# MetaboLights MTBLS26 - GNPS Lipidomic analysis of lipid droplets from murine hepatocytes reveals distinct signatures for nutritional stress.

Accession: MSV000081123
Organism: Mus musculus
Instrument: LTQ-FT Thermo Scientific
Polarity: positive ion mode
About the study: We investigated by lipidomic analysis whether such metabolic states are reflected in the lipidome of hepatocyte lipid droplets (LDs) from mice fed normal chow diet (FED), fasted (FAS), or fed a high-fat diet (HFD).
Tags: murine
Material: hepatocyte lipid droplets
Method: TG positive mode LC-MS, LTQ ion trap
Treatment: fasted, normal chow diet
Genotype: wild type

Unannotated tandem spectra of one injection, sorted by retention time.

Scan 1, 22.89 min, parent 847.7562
peakList <- data.frame(mz_values = c(547.4724, 548.2838, 549.4796, 550.4949, 552.4907, 573.4505, 574.4462, 575.4062, 576.3102, 577.7024, 578.5020, 601.4781, 602.6357, 812.5884, 830.5057),
  intensity_values = c(7, 11, 29, 33, 6, 65, 100, 30, 65, 6, 5, 6, 18, 9, 74))

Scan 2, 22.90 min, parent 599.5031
peakList <- data.frame(mz_values = c(144.9454, 147.1013, 148.9885, 161.1024, 163.0260, 173.1508, 175.0655, 177.0531, 189.0696, 203.0803, 245.1560, 263.1707, 301.1560, 313.2273, 317.2074, 319.2175, 335.1849, 337.1926, 339.2115, 507.4253, 525.3812, 543.4041),
  intensity_values = c(10, 10, 15, 17, 15, 10, 22, 18, 12, 12, 39, 66, 15, 13, 28, 100, 9, 44, 50, 18, 25, 21))

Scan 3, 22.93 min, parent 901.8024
peakList <- data.frame(mz_values = c(599.5128, 600.5096, 601.4883, 602.4847, 603.4598, 604.5167, 865.6231, 866.6015, 883.6548, 884.6594),
  intensity_values = c(5, 12, 100, 30, 44, 10, 9, 4, 93, 22))

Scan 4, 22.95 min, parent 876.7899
peakList <- data.frame(mz_values = c(575.5326, 576.4683, 577.4855, 578.5056, 579.4791, 601.4246, 602.4456, 603.4852, 604.4566, 605.4142, 840.7373, 841.5793, 858.6834, 859.6337),
  intensity_values = c(28, 66, 76, 60, 38, 31, 100, 86, 5, 5, 4, 14, 36, 99))

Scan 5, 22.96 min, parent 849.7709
peakList <- data.frame(mz_values = c(549.4307, 550.4888, 551.4678, 552.4036, 575.4616, 576.4755, 577.4515, 578.4455, 831.4276, 832.4683),
  intensity_values = c(20, 17, 38, 25, 100, 81, 23, 15, 10, 10))

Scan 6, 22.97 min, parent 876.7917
peakList <- data.frame(mz_values = c(575.4496, 576.4652, 577.4563, 578.5064, 579.4601, 601.4921, 602.4560, 603.4672, 604.5012, 605.5767, 841.6299, 858.7482, 859.6329),
  intensity_values = c(17, 56, 75, 47, 40, 19, 77, 90, 6, 9, 18, 15, 100))

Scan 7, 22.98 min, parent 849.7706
peakList <- data.frame(mz_values = c(549.4441, 550.4586, 551.4763, 552.4368, 575.4771, 576.4471, 577.4240, 578.4825, 604.4182, 832.5359),
  intensity_values = c(11, 17, 24, 37, 73, 100, 12, 22, 4, 15))

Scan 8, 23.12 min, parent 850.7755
peakList <- data.frame(mz_values = c(549.4476, 550.4630, 551.4633, 552.4586, 553.4648, 575.4783, 576.4706, 577.4459, 578.5028, 579.5131, 832.4404, 833.4255),
  intensity_values = c(6, 17, 20, 33, 8, 41, 100, 38, 20, 4, 7, 6))

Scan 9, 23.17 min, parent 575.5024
peakList <- data.frame(mz_values = c(132.9447, 134.9466, 146.9358, 149.0106, 151.0806, 160.9488, 162.9940, 175.1375, 176.9955, 185.1546, 189.0420, 237.1285, 239.0295, 245.1414, 249.0709, 263.1388, 265.2505, 301.1730, 313.1933, 319.2112, 339.2447, 501.3836),
  intensity_values = c(7, 12, 9, 19, 9, 14, 19, 21, 10, 7, 15, 15, 19, 33, 9, 57, 17, 14, 49, 100, 8, 23))

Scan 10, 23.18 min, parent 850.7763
peakList <- data.frame(mz_values = c(549.3928, 550.4596, 551.4853, 552.4528, 553.5547, 575.4279, 576.4551, 577.4405, 578.4298, 832.6021),
  intensity_values = c(9, 16, 22, 31, 7, 42, 100, 31, 19, 9))

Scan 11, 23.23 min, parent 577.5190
peakList <- data.frame(mz_values = c(135.1023, 136.9443, 148.9818, 151.0195, 163.0239, 165.0199, 177.0744, 221.1622, 237.2053, 239.1248, 245.1225, 246.1680, 247.1559, 263.0963, 264.2208, 265.1826, 313.2263, 314.2404, 319.2152, 320.2310, 321.2373, 503.4213),
  intensity_values = c(14, 6, 14, 8, 10, 8, 5, 6, 5, 35, 7, 5, 30, 6, 12, 100, 25, 8, 9, 14, 21, 15))

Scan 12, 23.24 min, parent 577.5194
peakList <- data.frame(mz_values = c(134.9651, 137.0352, 149.0488, 150.9463, 163.0062, 164.9499, 176.9846, 191.0657, 221.0667, 239.0588, 245.1271, 246.1621, 247.1772, 263.1370, 264.1210, 265.1742, 313.2455, 319.2312, 320.2052, 321.2351, 503.4515),
  intensity_values = c(14, 8, 14, 11, 10, 7, 5, 6, 4, 36, 5, 5, 24, 8, 13, 100, 31, 9, 16, 22, 15))

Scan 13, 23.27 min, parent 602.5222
peakList <- data.frame(mz_values = c(148.9832, 161.0376, 163.0133, 175.0370, 177.0079, 245.1335, 247.1987, 263.1395, 264.1937, 265.1465, 266.1382, 301.1265, 319.2506, 320.2095, 321.2224, 337.2367, 339.2527, 340.2487, 527.4402, 528.4019, 545.3967, 546.3400),
  intensity_values = c(20, 12, 23, 19, 10, 30, 20, 62, 19, 80, 20, 10, 100, 34, 11, 17, 40, 14, 31, 17, 13, 12))

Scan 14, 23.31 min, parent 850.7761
peakList <- data.frame(mz_values = c(549.3804, 550.4728, 551.5292, 552.4292, 553.4727, 575.5074, 576.4481, 577.4581, 578.4572, 579.4841, 832.4999, 833.4755),
  intensity_values = c(8, 16, 22, 34, 6, 45, 100, 29, 19, 4, 10, 4))

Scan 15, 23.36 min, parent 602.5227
peakList <- data.frame(mz_values = c(149.0441, 161.0211, 163.0273, 175.0150, 177.0440, 189.0129, 245.1398, 247.2196, 263.1192, 264.1458, 265.1550, 266.1834, 319.2154, 320.2114, 321.2122, 337.1848, 339.1888, 340.2202, 509.4007, 527.4476, 528.5330, 545.4620),
  intensity_values = c(21, 19, 16, 26, 15, 12, 31, 19, 62, 15, 82, 23, 100, 25, 17, 17, 28, 14, 16, 28, 20, 16))

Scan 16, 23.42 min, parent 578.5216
peakList <- data.frame(mz_values = c(135.0030, 136.9863, 149.0209, 151.0207, 163.0109, 165.0634, 221.0495, 239.0729, 240.0822, 247.1039, 248.1375, 265.1854, 266.1768, 313.2465, 314.2997, 320.2414, 321.1958, 322.1890, 503.4296, 504.4329),
  intensity_values = c(13, 6, 14, 9, 8, 8, 5, 30, 10, 28, 9, 100, 35, 19, 8, 5, 19, 6, 9, 9))

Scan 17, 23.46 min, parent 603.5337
peakList <- data.frame(mz_values = c(149.0295, 151.0209, 163.0089, 175.0667, 177.0430, 245.1140, 246.2000, 247.1550, 248.1492, 263.1623, 264.1178, 265.1661, 266.2343, 319.1805, 320.2077, 321.2172, 339.2062, 340.2111, 511.4347, 528.5599, 529.4691, 546.4915),
  intensity_values = c(18, 10, 16, 7, 8, 11, 9, 31, 7, 16, 15, 100, 17, 25, 23, 21, 33, 11, 7, 12, 21, 9))

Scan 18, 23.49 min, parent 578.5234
peakList <- data.frame(mz_values = c(134.9495, 136.9848, 148.9966, 150.9616, 163.0466, 165.0173, 177.0575, 239.0600, 240.0457, 247.1862, 248.2373, 265.1958, 266.2062, 313.1808, 314.2180, 320.2035, 321.2471, 322.2021, 503.3802, 504.3791),
  intensity_values = c(13, 7, 14, 10, 7, 9, 5, 31, 9, 28, 13, 100, 38, 16, 11, 5, 18, 7, 10, 7))

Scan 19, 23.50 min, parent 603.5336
peakList <- data.frame(mz_values = c(149.0186, 162.9963, 165.1288, 177.0611, 191.1013, 245.1282, 246.1348, 247.1835, 263.1633, 264.2073, 265.1749, 266.1787, 319.2322, 320.1960, 321.2446, 339.2628, 340.1785, 341.3854, 528.4266, 529.5018, 546.4417, 547.3894),
  intensity_values = c(18, 14, 7, 8, 6, 11, 7, 28, 24, 14, 100, 21, 28, 33, 23, 31, 8, 7, 12, 21, 7, 8))

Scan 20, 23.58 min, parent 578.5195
peakList <- data.frame(mz_values = c(134.9924, 137.0822, 148.9910, 151.0119, 163.0405, 164.9858, 177.0438, 239.0621, 240.1020, 247.1904, 248.1914, 265.1613, 266.1870, 313.2741, 314.2035, 320.1671, 321.2253, 322.1687, 503.4716, 504.5205),
  intensity_values = c(13, 5, 12, 8, 6, 8, 4, 34, 13, 28, 11, 100, 36, 17, 8, 4, 17, 7, 9, 9))

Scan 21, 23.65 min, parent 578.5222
peakList <- data.frame(mz_values = c(134.9709, 136.9957, 149.0143, 150.9947, 163.0168, 165.0600, 191.0430, 221.1156, 239.0620, 240.0714, 247.1667, 248.1490, 265.1733, 266.1756, 313.2137, 314.1839, 321.2646, 503.4184, 504.4626),
  intensity_values = c(14, 7, 11, 8, 7, 6, 4, 6, 30, 11, 25, 9, 100, 33, 17, 7, 17, 11, 8))

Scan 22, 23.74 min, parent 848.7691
peakList <- data.frame(mz_values = c(549.4253, 551.4003, 575.4406, 577.4283, 831.5411),
  intensity_values = c(13, 38, 100, 15, 6))

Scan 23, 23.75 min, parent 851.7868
peakList <- data.frame(mz_values = c(550.3837, 551.4887, 552.4291, 553.4709, 554.5162, 575.5202, 576.4906, 577.4251, 578.4745, 579.4696, 580.3774, 834.5159),
  intensity_values = c(5, 32, 38, 13, 8, 5, 25, 100, 100, 6, 4, 8))

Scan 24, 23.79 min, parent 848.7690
peakList <- data.frame(mz_values = c(549.4768, 551.4479, 575.4489, 577.4095, 831.6279),
  intensity_values = c(12, 40, 100, 12, 6))

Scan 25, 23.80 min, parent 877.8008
peakList <- data.frame(mz_values = c(575.5114, 576.4938, 577.4339, 578.4651, 579.4815, 601.4911, 602.5056, 603.4410, 604.4859, 859.5691, 860.6429),
  intensity_values = c(10, 16, 100, 35, 16, 6, 17, 74, 21, 29, 13))

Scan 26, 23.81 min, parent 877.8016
peakList <- data.frame(mz_values = c(575.4772, 576.5174, 577.4639, 578.4952, 579.4913, 602.4819, 603.4562, 604.4857, 859.5499, 860.4612),
  intensity_values = c(11, 12, 100, 24, 13, 17, 73, 11, 32, 7))

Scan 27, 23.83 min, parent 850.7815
peakList <- data.frame(mz_values = c(551.4671, 552.4974, 553.4064, 575.4720, 576.5328, 577.4589, 578.4014, 833.5184),
  intensity_values = c(36, 12, 7, 10, 31, 100, 6, 5))

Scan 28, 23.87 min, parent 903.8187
peakList <- data.frame(mz_values = c(575.4893, 601.4963, 602.4917, 603.4576, 604.5390, 605.5001, 629.4285, 885.6663, 886.6274),
  intensity_values = c(6, 19, 11, 100, 23, 14, 9, 30, 6))

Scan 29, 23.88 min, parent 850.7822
peakList <- data.frame(mz_values = c(551.4534, 552.4009, 576.4684, 577.4163, 833.4363),
  intensity_values = c(30, 5, 14, 100, 6))

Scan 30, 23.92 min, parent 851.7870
peakList <- data.frame(mz_values = c(551.4841, 552.4546, 577.4506, 578.4709, 834.4653),
  intensity_values = c(25, 30, 75, 100, 7))

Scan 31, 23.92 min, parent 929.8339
peakList <- data.frame(mz_values = c(599.4546, 600.5666, 601.4767, 602.4786, 603.4170, 604.5253, 607.4932, 627.5289, 628.4980, 629.4954, 630.5317, 631.5475, 632.4957, 655.4420, 893.6114, 894.7411, 911.5306, 912.5149),
  intensity_values = c(9, 4, 84, 44, 8, 8, 6, 5, 5, 100, 57, 52, 32, 4, 10, 12, 91, 93))

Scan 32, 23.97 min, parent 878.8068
peakList <- data.frame(mz_values = c(575.4237, 576.4745, 577.4575, 578.4657, 579.4526, 580.4564, 603.4894, 604.4863, 605.4920, 860.5088, 861.5391),
  intensity_values = c(4, 8, 50, 100, 16, 7, 25, 63, 10, 19, 7))

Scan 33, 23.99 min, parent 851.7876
peakList <- data.frame(mz_values = c(551.4606, 552.4312, 577.3912, 578.4446, 834.4858),
  intensity_values = c(19, 33, 60, 100, 10))

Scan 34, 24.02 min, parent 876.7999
peakList <- data.frame(mz_values = c(575.4602, 576.5356, 577.4646, 578.4518, 579.4964, 601.4623, 602.5546, 603.4624, 858.6845, 859.5645),
  intensity_values = c(11, 10, 100, 8, 5, 7, 18, 60, 10, 19))

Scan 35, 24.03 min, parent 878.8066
peakList <- data.frame(mz_values = c(575.4387, 576.4755, 577.4709, 578.4853, 579.4882, 580.5229, 603.5145, 604.4611, 605.4987, 860.4838, 861.5240),
  intensity_values = c(5, 10, 46, 100, 16, 6, 28, 67, 9, 22, 5))

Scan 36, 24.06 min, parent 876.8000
peakList <- data.frame(mz_values = c(575.4227, 576.5070, 577.4360, 578.4614, 579.4796, 601.4471, 602.5057, 603.4322, 858.6151, 859.5593),
  intensity_values = c(10, 7, 100, 6, 6, 4, 10, 63, 6, 19))

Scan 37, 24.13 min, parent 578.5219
peakList <- data.frame(mz_values = c(134.9661, 136.9741, 148.9957, 150.9778, 163.0944, 165.0085, 177.2122, 239.0508, 240.0932, 247.1826, 248.1596, 265.1703, 266.2757, 313.1799, 314.3250, 321.2025, 322.2221, 503.4596, 504.3954),
  intensity_values = c(11, 7, 13, 8, 7, 8, 4, 29, 9, 25, 10, 100, 35, 17, 9, 15, 6, 10, 8))

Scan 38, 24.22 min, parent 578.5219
peakList <- data.frame(mz_values = c(134.9627, 136.9506, 149.0164, 150.9690, 153.0475, 163.0092, 165.0778, 221.1198, 239.0421, 240.0777, 247.1726, 248.1613, 265.1630, 266.1909, 313.2372, 314.2283, 321.2263, 322.1754, 503.4691, 504.4953),
  intensity_values = c(10, 5, 13, 7, 4, 8, 7, 4, 31, 11, 27, 12, 100, 38, 18, 10, 14, 5, 7, 8))

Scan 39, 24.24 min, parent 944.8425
peakList <- data.frame(mz_values = c(575.6364, 576.5942, 577.7010, 578.5391, 591.6901, 604.3541, 604.8691, 631.6194, 634.2728, 672.5455, 898.2249, 898.8356, 916.6873, 927.7005),
  intensity_values = c(4, 13, 22, 40, 14, 19, 24, 16, 4, 4, 13, 100, 17, 30))

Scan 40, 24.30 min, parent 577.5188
peakList <- data.frame(mz_values = c(134.9510, 137.0893, 149.0259, 151.0755, 162.9939, 165.0614, 221.1120, 239.0389, 247.1847, 265.1960, 297.2133, 313.2000, 321.2585, 503.4165),
  intensity_values = c(11, 7, 11, 7, 10, 8, 4, 30, 28, 100, 4, 24, 18, 18))

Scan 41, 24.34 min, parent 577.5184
peakList <- data.frame(mz_values = c(134.9468, 137.0961, 149.0207, 151.0836, 163.0899, 165.0505, 239.0814, 247.1508, 265.1437, 313.2047, 321.2708, 503.4243),
  intensity_values = c(10, 8, 11, 8, 6, 5, 35, 26, 100, 24, 13, 10))

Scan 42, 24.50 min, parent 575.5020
peakList <- data.frame(mz_values = c(134.9552, 137.0414, 144.9808, 146.9780, 149.0028, 161.0196, 163.0815, 175.0439, 177.0556, 189.0076, 198.9803, 237.1517, 239.0006, 245.1169, 249.2550, 263.2280, 265.1897, 301.1342, 313.1723, 319.1923, 339.3457, 501.4840),
  intensity_values = c(12, 15, 9, 12, 11, 14, 22, 20, 11, 10, 7, 19, 31, 35, 9, 70, 12, 11, 30, 100, 8, 24))

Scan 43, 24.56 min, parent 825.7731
peakList <- data.frame(mz_values = c(243.1814, 471.4163, 515.3303, 524.5243, 545.3102, 551.5402, 552.5665, 569.6357, 571.4515),
  intensity_values = c(13, 8, 6, 16, 6, 44, 100, 18, 10))

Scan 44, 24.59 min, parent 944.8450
peakList <- data.frame(mz_values = c(382.2727, 576.5517, 577.4841, 578.5928, 593.6840, 603.4542, 604.5446, 605.4139, 634.5021, 642.5922, 645.4455, 646.4576, 647.6364, 898.4674, 916.7333, 927.6335),
  intensity_values = c(4, 22, 46, 100, 8, 53, 37, 9, 7, 8, 13, 15, 4, 71, 37, 13))

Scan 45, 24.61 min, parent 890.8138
peakList <- data.frame(mz_values = c(575.4321, 577.4178, 589.4473, 591.4205, 593.5522, 603.4647, 605.5020, 617.4270, 873.4655),
  intensity_values = c(19, 27, 10, 100, 19, 44, 5, 41, 18))

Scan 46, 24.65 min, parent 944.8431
peakList <- data.frame(mz_values = c(367.3206, 575.7695, 576.5923, 577.4489, 578.5793, 603.5914, 604.5346, 631.6849, 647.5049, 662.5885, 898.6783, 910.1367, 916.5769, 928.0789),
  intensity_values = c(5, 8, 5, 13, 67, 26, 35, 12, 7, 7, 100, 8, 21, 12))

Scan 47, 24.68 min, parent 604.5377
peakList <- data.frame(mz_values = c(149.0043, 150.9760, 163.0348, 164.9998, 177.0220, 247.1781, 248.2147, 263.1592, 265.1588, 266.1917, 319.2133, 321.2163, 339.2397, 340.2558, 529.4654, 530.4619),
  intensity_values = c(10, 5, 8, 5, 4, 28, 6, 7, 100, 22, 9, 17, 22, 6, 12, 7))

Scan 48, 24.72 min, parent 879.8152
peakList <- data.frame(mz_values = c(576.5392, 577.4747, 578.4978, 579.4972, 580.5299, 581.4963, 603.5169, 604.5057, 605.4929, 606.4692, 861.5697),
  intensity_values = c(6, 73, 57, 96, 6, 4, 9, 35, 100, 4, 28))

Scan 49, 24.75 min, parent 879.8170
peakList <- data.frame(mz_values = c(576.4680, 577.4946, 578.5043, 579.4716, 580.4972, 603.4753, 604.5217, 605.4924, 606.4753, 861.5427),
  intensity_values = c(4, 83, 46, 84, 7, 6, 30, 100, 5, 24))

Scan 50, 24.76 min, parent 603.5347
peakList <- data.frame(mz_values = c(149.0012, 150.9888, 163.0342, 164.9989, 177.1563, 191.1487, 245.0341, 247.2110, 263.1592, 265.1554, 319.1989, 321.2296, 339.2330, 529.4487),
  intensity_values = c(13, 4, 8, 5, 6, 4, 4, 30, 8, 100, 10, 16, 28, 14))

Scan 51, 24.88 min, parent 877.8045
peakList <- data.frame(mz_values = c(575.4653, 576.3969, 577.4111, 578.4427, 579.4043, 580.5007, 602.4658, 603.5001, 604.4795, 859.4916, 860.4846),
  intensity_values = c(8, 12, 100, 72, 6, 7, 4, 68, 51, 14, 34))

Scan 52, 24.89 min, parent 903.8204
peakList <- data.frame(mz_values = c(577.3446, 599.1723, 602.4410, 603.3633, 604.4449, 604.9708, 605.6364, 606.8385, 619.8658, 621.4000, 623.3442, 623.8706, 629.9565, 886.6364, 887.1591),
  intensity_values = c(10, 8, 65, 55, 100, 27, 6, 17, 28, 24, 46, 5, 5, 73, 10))

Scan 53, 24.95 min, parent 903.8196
peakList <- data.frame(mz_values = c(316.9589, 597.6818, 602.5418, 603.4603, 604.1810, 604.7494, 605.3141, 621.5781, 623.4767, 624.3278, 632.5916, 868.8041),
  intensity_values = c(24, 6, 91, 44, 100, 74, 6, 68, 68, 4, 10, 33))

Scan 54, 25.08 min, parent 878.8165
peakList <- data.frame(mz_values = c(551.4335, 577.4482, 578.4879, 579.4799, 603.5102, 604.5418, 605.4888, 860.5709, 861.4985),
  intensity_values = c(5, 100, 39, 63, 11, 26, 94, 11, 16))

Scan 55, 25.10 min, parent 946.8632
peakList <- data.frame(mz_values = c(557.0466, 577.5450, 578.6546, 580.5960, 601.4698, 602.6059, 603.5958, 605.6425, 606.6072, 627.4573, 630.7357, 633.4164, 636.6366, 645.8672, 646.5058, 647.4550, 648.6346, 672.5653, 686.5084, 900.6743, 929.1416, 929.7051),
  intensity_values = c(11, 11, 53, 28, 21, 36, 37, 21, 70, 13, 19, 9, 19, 11, 42, 28, 46, 12, 11, 100, 24, 77))

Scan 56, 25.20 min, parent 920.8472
peakList <- data.frame(mz_values = c(293.1336, 575.2715, 579.7273, 591.3721, 603.6415, 604.5087, 614.5082, 618.6364, 619.8182, 620.4698, 621.4616, 646.3630, 649.3636, 846.4546, 903.4219),
  intensity_values = c(21, 22, 7, 30, 27, 41, 13, 5, 7, 62, 100, 21, 6, 5, 49))

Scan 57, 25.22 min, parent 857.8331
peakList <- data.frame(mz_values = c(542.4191, 556.5374, 584.4853, 601.4094, 640.5258),
  intensity_values = c(100, 13, 79, 17, 22))

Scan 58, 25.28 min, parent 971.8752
peakList <- data.frame(mz_values = c(319.1216, 321.1264, 575.5764, 577.4845, 602.6712, 603.5900, 605.4741, 607.4937, 631.5743, 661.6617, 689.6491, 715.4893, 925.6227, 943.5001, 954.5237, 955.0665),
  intensity_values = c(5, 5, 12, 24, 7, 49, 82, 7, 25, 6, 5, 5, 100, 31, 9, 4))

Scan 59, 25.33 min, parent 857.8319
peakList <- data.frame(mz_values = c(542.4353, 556.5078, 584.4375, 601.4874, 640.5798),
  intensity_values = c(100, 13, 76, 7, 17))

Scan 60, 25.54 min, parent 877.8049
peakList <- data.frame(mz_values = c(504.5472, 575.4287, 576.6978, 577.5755, 578.5013, 595.4443, 597.4395, 599.9056, 601.6306, 602.6340, 603.4249, 604.4343, 606.5793, 621.3445, 623.6517, 707.3112, 809.3658, 860.6686),
  intensity_values = c(7, 8, 22, 39, 85, 16, 59, 23, 12, 10, 27, 100, 9, 47, 6, 19, 5, 50))
